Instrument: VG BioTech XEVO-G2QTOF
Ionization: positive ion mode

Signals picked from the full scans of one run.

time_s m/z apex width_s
215 202.086 2.2e2 4
215 327.121 1.8e2 3
216 709.194 3.5e2 7
216 480.170 2.0e2 3
216 803.211 1.8e2 4
216 211.131 1.5e2 8
216 325.142 4.0e2 2
216 137.060 3.4e2 4
216 182.984 3.1e2 13
216 323.130 2.1e2 2
216 127.077 1.9e2 8
216 154.989 1.7e2 12
216 503.193 1.6e2 7
216 169.086 1.5e2 4
216 160.095 1.3e2 11
216 183.106 1.2e2 4
217 401.158 4.8e2 6
217 265.108 2.2e2 6
217 241.158 1.8e2 3
217 202.950 1.5e2 4
217 357.099 1.4e2 3
217 179.037 1.3e2 3
217 666.235 3.9e2 5
217 476.303 1.9e2 2
217 209.154 1.8e2 9
217 311.131 1.4e2 2
217 368.178 1.3e2 3
217 627.168 1.2e2 10
218 169.977 3.5e2 7
218 593.171 1.8e2 5
218 141.956 1.5e2 9
218 177.053 2.2e2 4
218 433.117 1.7e2 5
218 153.128 1.5e2 15
218 183.102 1.5e2 8
219 186.956 2.5e2 17
219 606.276 1.5e2 5
219 449.117 4.2e2 5
219 648.215 2.9e2 6
219 852.292 2.4e2 5
219 493.587 2.3e2 6
219 494.586 2.0e2 8
221 391.073 4.6e2 4
221 834.277 2.7e2 6
221 443.300 2.3e2 3
221 648.198 1.4e2 3
221 157.051 1.3e2 5
221 449.105 4.6e2 4
221 625.178 2.0e2 7
221 936.255 1.8e2 8
222 235.183 3.4e2 4
222 158.001 3.2e2 11
222 625.165 2.2e2 8
222 128.106 4.4e2 3
222 207.136 3.9e2 4
222 444.102 2.2e2 3
222 519.191 2.1e2 3
222 535.611 2.1e2 4
222 816.266 2.0e2 5
222 709.189 1.8e2 14
222 434.212 1.7e2 3
222 225.144 1.5e2 6
222 353.088 1.5e2 7
222 936.203 1.3e2 6
222 225.110 1.3e2 4
223 407.074 2.9e2 3
223 534.618 2.7e2 3
223 482.622 1.7e2 3
224 914.233 3.2e2 4
224 506.094 2.5e2 4
224 537.216 2.0e2 3
224 425.152 1.5e2 10
224 163.112 1.4e2 3
224 167.105 1.4e2 5
224 375.062 1.3e2 6
225 935.220 2.9e2 3
225 706.240 2.5e2 2
225 526.613 2.3e2 4
225 373.076 2.2e2 5
225 506.108 2.2e2 7
225 189.130 1.7e2 13
225 465.098 4.7e2 6
225 393.068 1.9e2 5
225 466.110 1.7e2 9
226 517.149 4.0e2 4
226 295.102 3.2e2 6
226 128.948 2.6e2 6
226 263.151 2.1e2 4
226 202.950 1.7e2 8
226 149.932 1.3e2 5
226 279.095 1.3e2 4
227 413.224 2.8e2 6
227 127.037 1.8e2 8
229 164.038 1.8e2 15
229 288.019 1.4e2 7
230 371.209 3.1e2 3
230 128.952 2.7e2 11
230 837.275 1.5e2 6
230 917.231 4.8e2 3
231 186.953 3.4e2 6
232 284.128 3.4e2 3
232 283.057 3.3e2 8
232 164.044 3.0e2 3
232 630.210 2.7e2 8
232 189.127 2.1e2 12
232 154.993 1.6e2 8
232 533.201 2.6e2 3
232 1002.316 1.3e2 3
232 251.126 1.3e2 7
233 365.132 2.4e2 4
233 986.318 2.2e2 1
233 625.155 1.6e2 12
233 460.182 1.5e2 4
233 137.985 1.3e2 5
234 632.222 4.6e2 4
234 158.003 3.7e2 44
234 225.166 3.4e2 5
234 1034.395 2.4e2 2
234 443.219 2.3e2 4
235 916.269 3.4e2 6
235 633.207 1.8e2 6
235 113.963 1.6e2 6
237 918.235 2.3e2 6
237 183.102 2.2e2 6
237 624.264 1.3e2 7
238 186.957 3.8e2 7
238 371.203 3.3e2 5
238 181.121 2.1e2 4
238 171.989 1.8e2 3
238 223.132 1.8e2 5
238 199.990 1.4e2 9
238 107.069 2.8e2 2
238 533.129 2.0e2 5
238 341.067 2.0e2 6
238 202.954 1.4e2 6
238 515.118 1.3e2 4
238 834.288 4.7e2 4
238 130.965 4.1e2 6
238 586.245 2.4e2 3
238 468.245 2.3e2 3
238 271.155 1.9e2 2
238 149.932 1.6e2 7
238 486.237 1.3e2 4
238 709.202 1.3e2 2
239 235.131 4.4e2 3
239 289.168 4.0e2 4
239 225.150 3.7e2 1
239 916.227 2.2e2 5
239 217.122 1.9e2 3
239 154.989 1.7e2 2
239 489.160 2.3e2 3
239 586.255 2.2e2 3
239 465.110 1.8e2 3
239 141.091 1.6e2 16
239 186.954 3.4e2 2
239 227.130 2.9e2 2
239 169.082 2.3e2 2
239 209.118 2.1e2 8
239 606.268 2.1e2 6
239 323.130 1.4e2 4
240 227.163 2.8e2 2
240 341.072 2.3e2 2
240 632.204 2.3e2 3
240 151.112 1.5e2 3
240 287.057 3.3e2 3
240 252.092 2.0e2 3
240 419.160 2.0e2 1
240 484.197 1.5e2 2
240 160.096 1.5e2 1
240 252.086 1.8e2 3
240 493.181 1.7e2 2
240 121.101 1.4e2 7
240 311.126 1.4e2 2
240 835.294 1.3e2 2
241 209.123 2.0e2 3
241 373.134 2.0e2 4
241 599.192 2.0e2 3
241 533.121 1.8e2 3
241 371.197 1.5e2 3
241 916.245 2.4e2 5
241 371.210 2.1e2 3
241 164.043 1.7e2 4
241 177.053 1.4e2 3
241 236.166 1.2e2 3
241 417.145 1.6e2 3
241 636.251 1.4e2 6
241 139.114 1.3e2 7
241 836.269 1.2e2 6
242 186.957 2.8e2 6
242 112.018 2.0e2 18
242 227.160 1.9e2 6
242 127.038 1.5e2 3
242 397.165 1.5e2 3
242 249.115 1.4e2 8
242 355.107 3.9e2 5
242 857.338 1.4e2 3
243 779.272 2.7e2 7
243 837.282 1.7e2 4
243 183.101 1.4e2 5
243 450.121 1.4e2 3
